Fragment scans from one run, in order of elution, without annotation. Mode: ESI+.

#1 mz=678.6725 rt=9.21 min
mz,intensity
660.6605,100
678.6743,43
369.3526,19
278.2835,18
264.2704,13
643.6368,11
642.6504,8
361.3487,8
362.3568,5
661.5505,5
292.2946,4
643.5845,3
296.2931,3
282.2770,3
643.6682,3
661.4657,2
580.5264,2
630.6602,2

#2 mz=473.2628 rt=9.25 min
mz,intensity
473.2663,100
195.0354,45
237.0828,28
59.0624,23
279.0992,13
116.9680,11
134.9764,2

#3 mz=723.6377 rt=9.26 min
mz,intensity
723.6435,100
706.4955,14
59.0640,12
660.6721,8
688.6309,7
608.5832,5
688.4869,5
564.5175,5
424.3479,4
705.6840,4
424.3870,3
564.4885,3
550.4912,3
705.4927,3
522.4626,3
660.6349,2
660.6567,2
663.4436,2
608.5380,2
335.2171,2
450.3680,2
340.2873,2

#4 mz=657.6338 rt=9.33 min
mz,intensity
639.6185,100
359.3419,26
622.3969,12
592.4033,10
384.3188,7
368.3872,5
550.2760,5
371.3661,4
370.3632,4
195.0276,4
439.3647,3
355.2761,3
309.0435,2

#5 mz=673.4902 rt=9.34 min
mz,intensity
638.6113,100
358.3378,14
656.6281,6
479.3248,4
195.0330,4
479.3015,3
560.0751,3
656.4508,2

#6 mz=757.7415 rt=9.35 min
mz,intensity
757.7404,100
100.1128,34
697.5869,25
337.2393,8
184.0719,6
338.2443,4
355.2493,4
83.0873,2
696.5895,2
398.2993,1
338.2562,1
185.0776,1
722.5754,1
356.2502,1

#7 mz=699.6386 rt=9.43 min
mz,intensity
699.6332,100
601.5088,24
579.5244,17
59.0640,15
426.3597,12
594.5798,9
425.3660,9
552.5164,6
253.2575,5
495.2640,5
398.3479,4
367.3404,4
342.2989,4
369.3434,3
680.6595,3
368.3329,2
537.4909,1
367.3201,1
195.0411,1

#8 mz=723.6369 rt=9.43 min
mz,intensity
723.6337,100
688.6397,19
706.5001,12
59.0629,7
424.3831,6
337.2738,5
423.3788,5
608.5700,4
705.6364,4
705.6841,4
688.4879,4
687.6645,4
339.2841,3
426.4039,3
660.6647,3
335.2128,3
59.0701,3
60.0659,3
705.7079,3
687.7141,2
292.2982,2
664.4758,2

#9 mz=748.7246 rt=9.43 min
mz,intensity
748.7267,100
713.6520,13
59.0638,8
492.4736,8
451.4093,6
731.7656,6
575.5040,5
264.2708,4
184.0716,4
337.2754,4
672.6562,3
236.2417,3
411.0472,3
565.4999,2
59.0901,2
520.4905,2
713.6038,2
672.6910,2
217.0222,2
449.3990,2
731.5421,1
603.5367,1

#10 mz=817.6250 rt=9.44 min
mz,intensity
817.6265,100
782.7390,28
800.7540,21
759.5764,8
184.0740,7
264.2686,4
502.4955,3
757.6138,3
540.5497,2
185.0778,2
697.5644,2
520.4792,1
799.7007,1
623.4897,1
577.7993,1
520.4412,1
195.0370,1
800.6169,1
782.5502,1
59.0618,1
579.5528,1
547.4607,1

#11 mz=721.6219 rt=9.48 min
mz,intensity
721.6220,100
59.0632,10
580.5352,5
686.6098,3
184.0699,1
663.6528,1

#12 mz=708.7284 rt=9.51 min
mz,intensity
708.7305,100
369.3504,40
673.6082,33
663.4604,17
667.2341,16
370.3550,14
690.6833,13
59.0633,10
435.3839,9
691.5861,9
607.3836,8
411.3628,7
495.2562,7
691.4755,7
313.2720,6
551.3325,6
650.6829,5
673.7162,5
673.4134,5
371.3531,5
341.3026,5
651.2075,4

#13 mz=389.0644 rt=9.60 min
mz,intensity
195.0361,100
116.9679,29
371.0544,23
389.0632,6
134.9791,4
152.9883,2

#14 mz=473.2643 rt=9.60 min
mz,intensity
473.2658,100
195.0357,37
237.0833,30
59.0636,16
279.0905,10
413.3150,7
116.9699,6
201.0456,2
134.9799,2
152.9904,1

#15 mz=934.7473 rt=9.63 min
mz,intensity
934.7438,100
623.5001,36
625.5151,23
917.7172,15
339.2881,5
613.4768,4
899.6898,3
647.4979,2
615.4894,2
337.2822,2
589.4794,2
587.4742,1
599.5005,1
184.0748,1
635.5245,1
597.4886,1
770.6409,1
649.5221,1
287.2420,1
637.4803,1
119.0852,1
381.2977,1

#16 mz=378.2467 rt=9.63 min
mz,intensity
378.2453,100
325.2259,48
256.9604,47
279.0897,44
343.2325,38
361.2350,32
342.2348,31
172.1080,26
230.1440,22
324.2153,22
249.1801,21
361.1988,18
318.9675,17
185.0735,17
274.9788,16
213.1621,14
360.2486,14
342.2531,14
306.2089,13
139.1036,11
244.1629,11
121.0994,11

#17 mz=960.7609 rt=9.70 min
mz,intensity
960.7676,100
649.5172,64
943.7327,13
651.5266,12
615.4933,8
943.7778,5
661.4848,5
647.5065,5
625.5227,4
339.2850,3
925.8054,2
766.5543,2
925.7396,2
796.6293,2
623.4947,2
943.8387,1
901.7153,1
899.7627,1
217.1987,1

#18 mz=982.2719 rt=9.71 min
mz,intensity
982.2663,100
788.6139,12
503.1013,9
897.6915,8
505.0980,7
787.5967,6
355.0690,5
431.0828,5
787.6562,4
221.0838,4
281.0607,3
430.0837,3
786.5901,2
415.0479,2
504.1152,2
343.0013,2
429.0765,2
429.0998,2
357.0678,2
356.0788,2
788.6364,2
184.0720,1

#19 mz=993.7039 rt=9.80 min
mz,intensity
195.0356,100
993.7065,81
799.6307,6
116.9676,5
672.5097,4
648.5197,3
647.4934,3
648.4962,3
848.6534,2

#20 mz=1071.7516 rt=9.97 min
mz,intensity
195.0357,100
1071.7474,97
116.9677,4
877.6733,3

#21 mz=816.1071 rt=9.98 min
mz,intensity
184.0730,100
516.5152,38
798.7628,24
758.5977,17
549.4862,11
577.5089,11
813.0801,9
797.6778,9
622.0075,8
591.5123,7
604.0187,6
521.4698,5
185.0804,4
577.5295,4
507.4413,3
125.0031,3
205.1554,3

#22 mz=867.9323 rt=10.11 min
mz,intensity
549.4888,100
575.5056,77
521.4547,74
579.5256,63
580.5258,50
547.4731,49
578.5195,45
563.7938,33
577.5291,32
603.5452,19
550.4918,18
523.4702,17
564.8091,16
611.8876,16
594.5173,14
565.8118,12
265.2487,11
809.6002,11
552.5123,10
611.8724,9
551.4705,9
552.4929,7

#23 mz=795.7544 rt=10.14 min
mz,intensity
522.4595,100
550.4913,81
524.4744,49
521.4559,49
496.4445,44
549.4872,34
578.5217,33
495.4407,27
523.4709,25
552.5060,13
577.5168,11
551.5035,6
778.6986,3
494.4275,2

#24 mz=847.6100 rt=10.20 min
mz,intensity
550.4877,100
574.4887,95
576.5035,94
549.4850,88
575.5008,75
573.4860,74
548.4736,73
602.5210,71
547.4706,59
830.7292,44
601.5183,41
812.7182,8
845.0331,7
263.2372,7
604.5361,6
578.5192,4
237.2217,4
264.2404,3
313.2738,3
311.2578,2
603.5323,2
239.2373,2

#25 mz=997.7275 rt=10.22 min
mz,intensity
195.0361,100
997.7412,78
649.5160,13
601.5164,12
625.5152,10
575.4984,10
980.6760,9
652.5339,8
650.5206,6
623.5023,6
116.9684,5
937.7431,4
877.7227,4
651.5240,3
573.4815,3
937.7185,3
847.7562,3
599.5005,3
143.1186,2

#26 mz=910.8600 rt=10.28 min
mz,intensity
892.8445,100
589.5181,85
893.7538,48
611.5047,33
625.5172,28
613.5175,28
563.5004,26
601.5135,25
612.6066,18
637.5153,17
651.5310,16
599.5000,15
623.5006,13
264.2698,11
575.5001,10
587.5031,9
603.5322,7
615.5307,6
287.2391,6
577.5148,6
561.4887,5
313.2573,5

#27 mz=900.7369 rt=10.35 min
mz,intensity
601.5118,100
603.5262,91
883.7644,91
600.5064,74
602.5219,74
605.5400,38
604.5375,34
627.5260,28
599.5010,27
577.5107,21
626.5211,20
576.5056,18
578.5218,12
579.5236,11
865.7522,11
575.4987,9
629.5401,5
598.4903,5
897.8990,5
625.5177,5
339.2888,4
628.5378,4

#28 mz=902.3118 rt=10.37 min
mz,intensity
902.3215,100
597.8636,62
613.8917,30
602.5139,10
601.5092,9
579.5226,9
884.7705,8
603.5250,8
578.5172,7
604.5324,7
580.5285,6
605.5320,5
627.5260,5
598.8652,5
600.4995,4
596.8514,4
577.5107,4
628.5233,3
612.8845,3
563.5043,3
606.5449,3
575.5042,3

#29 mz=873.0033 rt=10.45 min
mz,intensity
599.5017,100
575.5011,95
551.5014,53
577.5175,40
573.4839,39
855.7372,37
601.5146,21
313.2737,8
549.4839,6
837.7280,5
261.2208,4
287.2402,4
603.5383,3
269.2273,2
263.2376,2

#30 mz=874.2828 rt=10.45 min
mz,intensity
601.5161,100
575.5005,95
577.5159,88
857.7564,30
603.5319,29
263.2378,7
839.7458,5
265.2536,4
871.9712,4
313.2744,4
339.2904,4
573.4858,3
239.2379,2
245.2274,2

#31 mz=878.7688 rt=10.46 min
mz,intensity
579.5194,100
578.5133,98
604.5262,85
580.5269,72
577.5082,72
605.5310,59
603.5234,59
581.5318,40
576.5020,27
861.7682,21
602.5204,19
575.4993,8
606.5410,8
601.5151,7
607.5468,5
843.7601,4
265.2488,3
875.9684,3

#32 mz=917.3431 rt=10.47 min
mz,intensity
612.8831,100
917.3401,85
613.8905,73
611.8787,14
614.8934,8

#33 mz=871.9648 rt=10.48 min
mz,intensity
599.5012,100
574.4918,89
572.5718,84
576.5039,73
573.4894,62
574.5805,47
854.8366,41
577.5215,31
250.2533,31
575.5098,26
551.5121,26
600.5020,16
600.6082,16
571.4579,16
549.4872,15
313.2704,12
618.0013,11
598.4857,11
575.4897,10
573.4668,10
237.2200,10
574.6008,8

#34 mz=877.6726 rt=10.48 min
mz,intensity
578.5163,100
577.5112,89
603.5253,85
604.5284,76
579.5239,75
580.5281,53
576.5062,49
602.5228,43
860.7661,23
575.5005,11
605.5397,8
601.5177,7
606.5422,7
842.7565,3
264.2414,3
265.2499,2
874.9882,2
263.2357,2

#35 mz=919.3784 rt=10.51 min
mz,intensity
614.8942,100
613.8911,62
615.8971,7
612.8853,4

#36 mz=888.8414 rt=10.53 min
mz,intensity
589.5166,100
601.5175,66
591.5322,63
603.5330,54
871.7748,16
615.5339,16
575.5030,14
617.5474,5
577.5173,3
587.5032,3
265.2528,3
263.2366,3
885.9447,2
563.5003,2
853.7609,2
339.2906,2

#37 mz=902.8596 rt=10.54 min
mz,intensity
603.5259,100
602.5212,83
605.5405,70
604.5369,61
885.7789,50
601.5145,47
629.5405,22
600.5058,18
578.5204,18
579.5236,17
628.5363,16
577.5134,11
607.5533,8
867.7678,7
606.5519,6
599.5024,5
627.5298,4
899.9009,3
576.5040,3
340.2929,3
339.2869,2

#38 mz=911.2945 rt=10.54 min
mz,intensity
911.3066,100
607.8517,22
608.8610,18
606.8430,17
609.8632,16
603.5242,15
605.5423,14
610.8743,14
602.5274,12
604.5346,11
611.8756,7
629.5446,6
601.5198,5
612.8795,5
628.5352,5
578.5232,4
607.5465,4
577.5167,4
579.5278,3
605.8419,3
613.9084,3
265.2514,2

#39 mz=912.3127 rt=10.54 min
mz,intensity
912.3127,100
591.5352,22
609.8643,20
608.8594,19
607.8503,17
610.8740,15
894.8560,14
611.8768,10
895.7772,7
612.8934,7
613.5126,6
625.5178,5
615.5360,4
639.5385,4
613.8927,3
614.6154,3
630.6193,3
589.5250,2
339.2878,2
599.4896,2
264.2673,2
287.2405,2

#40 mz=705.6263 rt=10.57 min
mz,intensity
369.3529,100
59.0626,23
368.1823,7
326.2274,6
175.1515,6
259.2539,6
205.2055,5
261.2586,4
203.1878,4
139.1491,3
184.0781,2
161.1340,2
147.1158,2

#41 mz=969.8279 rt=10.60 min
mz,intensity
603.5417,100
653.5533,90
952.6688,83
577.5332,53
59.0634,50
884.7726,34
279.1588,33
966.7465,25
605.5291,20
111.0892,19
892.6440,18
575.4969,14
321.6969,11
339.2872,7
916.7167,6
149.0251,5

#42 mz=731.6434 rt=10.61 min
mz,intensity
731.6412,100
59.0632,34
184.0721,11
678.4941,2
410.3963,1

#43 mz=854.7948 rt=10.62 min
mz,intensity
854.7953,100
580.5268,27
579.5222,21
581.5286,18
554.5118,16
553.5095,12
555.5130,8
578.5203,7
552.5008,6
551.4974,3
582.5433,1
577.5111,1
852.0338,1
609.5665,1

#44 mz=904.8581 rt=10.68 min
mz,intensity
605.5398,100
604.5364,94
603.5299,59
602.5220,27
607.5558,26
606.5532,23
887.7953,16
631.5559,8
601.5181,8
630.5510,6
578.5215,4
579.5251,4
577.5120,3
901.9114,3
576.5051,2

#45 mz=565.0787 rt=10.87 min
mz,intensity
371.0547,100
195.0370,23
329.0081,14
565.0817,10
310.9974,5
268.9504,3
116.9676,2
353.0436,2

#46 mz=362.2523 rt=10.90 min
mz,intensity
326.2347,100
251.2001,37
344.2468,30
308.2289,20
215.1803,11
233.1912,10
280.2292,10
76.0415,7
327.2517,6
320.9670,5
135.1154,4
159.1133,4
109.1038,4
163.1202,4
121.1042,4
133.1032,4
145.1030,4
269.2206,4
173.1299,4
95.0858,3
169.1222,3
149.1326,3

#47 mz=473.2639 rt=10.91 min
mz,intensity
473.2644,100
237.0836,64
195.0361,54
59.0631,19
279.0923,15
116.9681,10
134.9821,3

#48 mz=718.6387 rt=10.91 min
mz,intensity
369.3515,100
718.6476,33
397.3838,10
257.2288,4
184.0706,3
243.2089,3
370.3647,2
147.1172,2
259.2414,2

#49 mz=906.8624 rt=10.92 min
mz,intensity
607.5586,100
605.5427,73
606.5533,72
604.5372,47
577.5173,32
633.5775,31
603.5327,12
579.5300,11
608.5700,7
632.5706,7
609.5715,7
578.5224,5
889.8079,4

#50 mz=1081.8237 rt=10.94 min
mz,intensity
1081.8300,100
195.0360,83
986.7627,7
887.7217,5
369.3431,4
116.9693,3
784.7342,3
887.7764,2
184.0732,2
457.3225,2
371.3662,2

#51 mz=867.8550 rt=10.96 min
mz,intensity
580.5367,100
579.5339,68

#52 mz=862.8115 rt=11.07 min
mz,intensity
862.8134,100
589.5532,91
563.5372,62
565.5541,45
845.7930,15
577.5182,12
575.5020,12
591.5692,10
561.5233,7
603.5334,6
617.5833,3

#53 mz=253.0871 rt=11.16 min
mz,intensity
195.0364,100
116.9685,73
59.0635,41
253.0902,13
134.9796,5
88.9380,3
152.9901,3
114.9519,2

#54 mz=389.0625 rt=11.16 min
mz,intensity
195.0364,100
116.9686,28
371.0531,21
389.0662,6
134.9791,4

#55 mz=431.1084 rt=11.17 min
mz,intensity
237.0831,100
195.0363,62
116.9681,14
431.1134,12
134.9773,2

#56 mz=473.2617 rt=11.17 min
mz,intensity
473.2646,100
195.0359,51
237.0819,44
59.0629,25
279.0921,14
116.9688,11
134.9797,3
388.2196,2
152.9847,1

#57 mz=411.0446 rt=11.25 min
mz,intensity
217.0173,100
411.0442,23
195.0358,11

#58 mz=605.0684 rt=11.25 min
mz,intensity
217.0167,100
411.0468,91
605.0648,16
235.0282,4
195.0373,3

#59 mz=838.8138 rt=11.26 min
mz,intensity
565.5519,100
838.8016,53
537.5226,16
551.5019,14
579.5306,7
821.7786,6
626.9933,5
821.8065,4
773.5349,4
184.0742,3
593.5781,3
780.5519,3
761.5042,3
821.0172,2
778.5969,2

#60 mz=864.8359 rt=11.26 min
mz,intensity
591.5685,100
565.5516,80
864.8283,72
577.5158,19
847.8093,17
563.5349,17
579.5334,4
593.5822,4
619.5956,3
605.5429,3

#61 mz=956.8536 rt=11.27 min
mz,intensity
956.8577,100
657.5788,14
603.5322,14
683.6016,9
575.5040,9
577.5248,5
762.5997,5
659.5890,4
547.4721,3
685.5995,2
659.6174,2
939.8492,2
885.7852,2
655.5648,2
549.4838,2
939.8057,1
685.6302,1
669.5902,1
658.6066,1
631.5981,1
605.5406,1

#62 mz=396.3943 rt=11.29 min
mz,intensity
59.0635,100
396.3967,71
149.0231,56
379.2501,39
379.2082,34
101.0613,23
361.2318,15
261.1489,12
217.1452,11
379.3237,10
268.1989,8
307.2133,8
378.2026,7
351.2420,7
195.0242,7
361.2108,6
249.0780,5
133.1006,5
250.1871,4
71.0863,4
250.1946,4
343.2184,4

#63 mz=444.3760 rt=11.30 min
mz,intensity
59.0638,100
427.3127,65
427.3757,56
384.2177,52
185.1156,32
250.1718,26
315.1774,26
195.0390,21
384.1778,18
129.0603,17
406.2112,15
89.0652,15
250.1388,12
409.3362,11
151.0945,9
209.1188,8
384.2442,7
367.2536,7
362.1972,7
315.2578,7
133.1014,7
121.0742,4

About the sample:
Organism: Homo sapiens
Time: baseline
Method: positive mode
Material: serum
Clinical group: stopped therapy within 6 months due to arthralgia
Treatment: before aromatase inhibitor therapy
Study: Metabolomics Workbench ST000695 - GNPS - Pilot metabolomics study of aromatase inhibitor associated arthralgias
